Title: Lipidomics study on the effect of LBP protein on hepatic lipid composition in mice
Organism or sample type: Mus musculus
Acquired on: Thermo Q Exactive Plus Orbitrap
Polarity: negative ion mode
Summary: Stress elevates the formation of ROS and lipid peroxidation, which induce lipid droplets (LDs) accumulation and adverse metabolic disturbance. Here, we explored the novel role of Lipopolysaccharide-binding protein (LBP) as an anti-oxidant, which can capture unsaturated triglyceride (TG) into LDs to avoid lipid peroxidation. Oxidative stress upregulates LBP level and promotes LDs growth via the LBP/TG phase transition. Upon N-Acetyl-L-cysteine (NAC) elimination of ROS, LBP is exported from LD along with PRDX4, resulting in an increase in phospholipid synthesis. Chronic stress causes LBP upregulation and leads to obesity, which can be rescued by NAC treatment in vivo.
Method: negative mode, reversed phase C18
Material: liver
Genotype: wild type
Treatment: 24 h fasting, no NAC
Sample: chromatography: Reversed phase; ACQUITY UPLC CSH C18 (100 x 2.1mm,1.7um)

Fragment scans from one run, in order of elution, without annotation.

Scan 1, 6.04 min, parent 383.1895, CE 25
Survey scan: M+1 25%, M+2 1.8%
strong (>30%): 383.1894
medium (5-30%): 116.9275 99.9247
weak (<5%): 371.1896 353.1803 339.1996 115.9197

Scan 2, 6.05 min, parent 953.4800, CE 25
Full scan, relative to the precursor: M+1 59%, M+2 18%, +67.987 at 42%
strong (>30%): 817.5038 327.2328 279.2328
medium (5-30%): 917.6082 915.5996 697.4297 607.3975 303.2326 301.2171 283.2427 226.8096

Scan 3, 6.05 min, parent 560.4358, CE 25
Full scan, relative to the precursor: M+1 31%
strong (>30%): 560.4359
weak (<5%): 419.0884 363.1903 301.2128 254.1336 144.8947 140.1062

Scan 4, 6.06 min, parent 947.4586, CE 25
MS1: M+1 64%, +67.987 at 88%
strong (>30%): 328.9959
medium (5-30%): 639.2195 593.2241 591.2287 545.2220 310.9847 258.8743 254.9581 236.9473 205.2259 152.9947 144.9012

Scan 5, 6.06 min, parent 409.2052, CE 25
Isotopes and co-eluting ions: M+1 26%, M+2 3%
strong (>30%): 409.2052
medium (5-30%): 116.9275 115.9196 99.9247
weak (<5%): 405.1723 397.2049 379.1943 365.2153 301.2247 100.9325

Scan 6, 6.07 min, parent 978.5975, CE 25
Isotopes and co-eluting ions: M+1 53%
strong (>30%): 301.2119 175.8410 153.1573 112.9848 101.9701 79.0405 77.1020

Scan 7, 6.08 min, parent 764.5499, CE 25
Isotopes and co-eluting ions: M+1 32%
strong (>30%): 764.5505
weak (<5%): 301.2275 191.1310 84.9491

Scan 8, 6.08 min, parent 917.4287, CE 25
strong (>30%): 917.4155 899.5498 699.4399 698.4285 609.4059 608.4061 581.3119 419.2596 317.2115 297.0394 283.2639 278.1862 277.1790 241.0121 152.9944
medium (5-30%): 878.5389 754.6174 707.3781 599.3208 464.9453 390.2384 371.0733 315.2733 301.2296 205.1599 191.1390 168.1436 78.9580

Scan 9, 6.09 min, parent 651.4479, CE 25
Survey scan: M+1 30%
strong (>30%): 556.8654 301.2324 255.2327 227.7746 227.7526 168.0469

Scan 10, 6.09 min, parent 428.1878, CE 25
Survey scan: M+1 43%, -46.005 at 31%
strong (>30%): 383.1903 301.2339 115.9199 99.9248
medium (5-30%): 361.4454 301.1991 286.7903 144.9224 116.9280 100.9253

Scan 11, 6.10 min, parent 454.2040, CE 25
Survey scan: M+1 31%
strong (>30%): 422.1285 409.2057 301.2356 226.7713 115.9201 99.9248
medium (5-30%): 423.2709 257.2400 235.1130 183.0879 144.9221

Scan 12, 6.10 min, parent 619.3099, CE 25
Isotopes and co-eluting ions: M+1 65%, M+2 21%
strong (>30%): 283.1227 158.9747 115.9197 94.9958 77.0986

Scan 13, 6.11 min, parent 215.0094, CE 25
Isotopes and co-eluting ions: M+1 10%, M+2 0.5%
strong (>30%): 215.0093
weak (<5%): 215.1282 215.0577 215.0479 214.9599

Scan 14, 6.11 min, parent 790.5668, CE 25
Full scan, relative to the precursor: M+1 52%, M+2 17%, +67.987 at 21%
strong (>30%): 790.5662
weak (<5%): 197.6349 87.8396

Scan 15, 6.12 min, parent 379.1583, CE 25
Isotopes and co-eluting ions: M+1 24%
strong (>30%): 379.1574
medium (5-30%): 375.1260 174.9553 116.9275 115.9198 99.9246

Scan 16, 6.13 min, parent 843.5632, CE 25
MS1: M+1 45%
strong (>30%): 783.5382 329.2482 303.2326
medium (5-30%): 782.5228 327.2324 320.2308 319.2267 305.2484 304.2370 301.2124 285.2585 259.2443 256.2357 255.2326 152.9953
weak (<5%): 481.3138 331.2682 283.2408

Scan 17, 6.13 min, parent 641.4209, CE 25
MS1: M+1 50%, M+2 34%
strong (>30%): 307.5174 283.2522 251.0784 235.4512 231.3859 149.9016

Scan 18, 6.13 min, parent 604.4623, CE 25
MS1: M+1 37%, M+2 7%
strong (>30%): 604.4619
weak (<5%): 392.2486 350.2371 301.2280 151.1106

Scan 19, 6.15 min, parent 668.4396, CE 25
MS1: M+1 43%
strong (>30%): 158.9746 115.9200
medium (5-30%): 558.0242 548.4878 301.2144 255.2322 174.1144 114.8662 98.0495

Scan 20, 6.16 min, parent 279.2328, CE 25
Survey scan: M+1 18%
strong (>30%): 279.2327
weak (<5%): 163.8275

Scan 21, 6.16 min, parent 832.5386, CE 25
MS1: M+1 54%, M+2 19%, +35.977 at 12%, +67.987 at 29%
strong (>30%): 764.5507

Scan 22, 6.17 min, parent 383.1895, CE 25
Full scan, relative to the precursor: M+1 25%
strong (>30%): 383.1893
medium (5-30%): 116.9275 99.9249
weak (<5%): 371.1906 353.1783 339.1984 288.9603 115.9199

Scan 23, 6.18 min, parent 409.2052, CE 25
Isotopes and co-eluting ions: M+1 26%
strong (>30%): 409.2050
medium (5-30%): 116.9274 99.9248
weak (<5%): 397.2046 301.2137 177.9212 115.9197

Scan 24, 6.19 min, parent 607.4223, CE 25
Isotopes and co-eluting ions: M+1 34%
strong (>30%): 301.2213 226.8073
medium (5-30%): 90.0545

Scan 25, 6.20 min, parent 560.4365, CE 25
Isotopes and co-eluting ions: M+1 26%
strong (>30%): 560.4365
weak (<5%): 496.5903 241.7188

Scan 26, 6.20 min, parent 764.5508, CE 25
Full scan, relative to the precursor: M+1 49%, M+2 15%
strong (>30%): 764.5503
weak (<5%): 191.1532 191.1313 84.9556 84.9491

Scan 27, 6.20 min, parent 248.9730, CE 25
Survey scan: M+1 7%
strong (>30%): 248.9729
weak (<5%): 226.9252 154.9730 112.9845

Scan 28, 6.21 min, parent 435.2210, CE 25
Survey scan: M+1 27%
strong (>30%): 435.2206
medium (5-30%): 301.2071 116.9276 115.9194 99.9245
weak (<5%): 431.1873 394.4747 247.0287 174.9536 144.8912 78.9551

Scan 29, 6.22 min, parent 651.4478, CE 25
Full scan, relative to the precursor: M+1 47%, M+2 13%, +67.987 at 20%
strong (>30%): 632.2297 622.7438 611.9999 363.8392 301.2167 255.2317 145.9970

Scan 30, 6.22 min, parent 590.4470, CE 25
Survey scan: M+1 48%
strong (>30%): 590.4470
medium (5-30%): 162.0218
weak (<5%): 304.2375 301.2205 233.2054 139.8830 128.0330

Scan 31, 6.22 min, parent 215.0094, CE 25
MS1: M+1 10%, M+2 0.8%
strong (>30%): 215.0092
weak (<5%): 215.1273 215.0579 215.0483 214.9599

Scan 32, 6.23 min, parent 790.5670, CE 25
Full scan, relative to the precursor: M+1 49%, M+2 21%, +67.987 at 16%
strong (>30%): 790.5665
weak (<5%): 688.5061 631.1481 324.9321 301.2283 301.1922 218.0065 144.8973

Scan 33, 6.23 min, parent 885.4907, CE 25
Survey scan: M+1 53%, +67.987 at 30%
strong (>30%): 817.5035 327.2328 303.2332 279.2327
medium (5-30%): 848.5959 283.2434 255.2332 229.2604 168.0409
weak (<5%): 302.2644 203.8826 194.2167 110.9358

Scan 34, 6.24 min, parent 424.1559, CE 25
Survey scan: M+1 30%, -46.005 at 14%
strong (>30%): 379.1580 301.2247 141.8627 116.9270 115.9193 99.9247

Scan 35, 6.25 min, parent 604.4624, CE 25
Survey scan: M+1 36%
strong (>30%): 604.4617
weak (<5%): 392.2487 350.2368 301.2298 151.1259 151.1105

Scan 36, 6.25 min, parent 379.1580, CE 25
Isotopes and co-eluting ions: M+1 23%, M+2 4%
strong (>30%): 379.1576
medium (5-30%): 174.9554 116.9274 115.9195 99.9246
weak (<5%): 375.1242 367.1569 301.2260 242.9429 184.7984 114.9322

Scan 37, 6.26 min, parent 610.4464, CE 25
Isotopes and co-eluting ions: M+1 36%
strong (>30%): 550.4239
medium (5-30%): 301.2186 226.7993 226.7743
weak (<5%): 143.1498 97.9878

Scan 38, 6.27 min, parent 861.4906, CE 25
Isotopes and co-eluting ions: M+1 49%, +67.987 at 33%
strong (>30%): 793.5029 303.2328 279.2329
weak (<5%): 259.2426

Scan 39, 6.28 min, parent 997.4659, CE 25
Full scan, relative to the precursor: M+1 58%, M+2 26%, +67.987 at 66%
strong (>30%): 793.5046 303.2328 279.2333
medium (5-30%): 445.7161 325.8145 301.2257 181.8099 168.0524 145.0864 86.0669

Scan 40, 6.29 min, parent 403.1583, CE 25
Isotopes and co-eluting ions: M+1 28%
strong (>30%): 403.1583 301.2328 116.9278 115.9199 99.9250
medium (5-30%): 315.1493 225.0150 198.9231
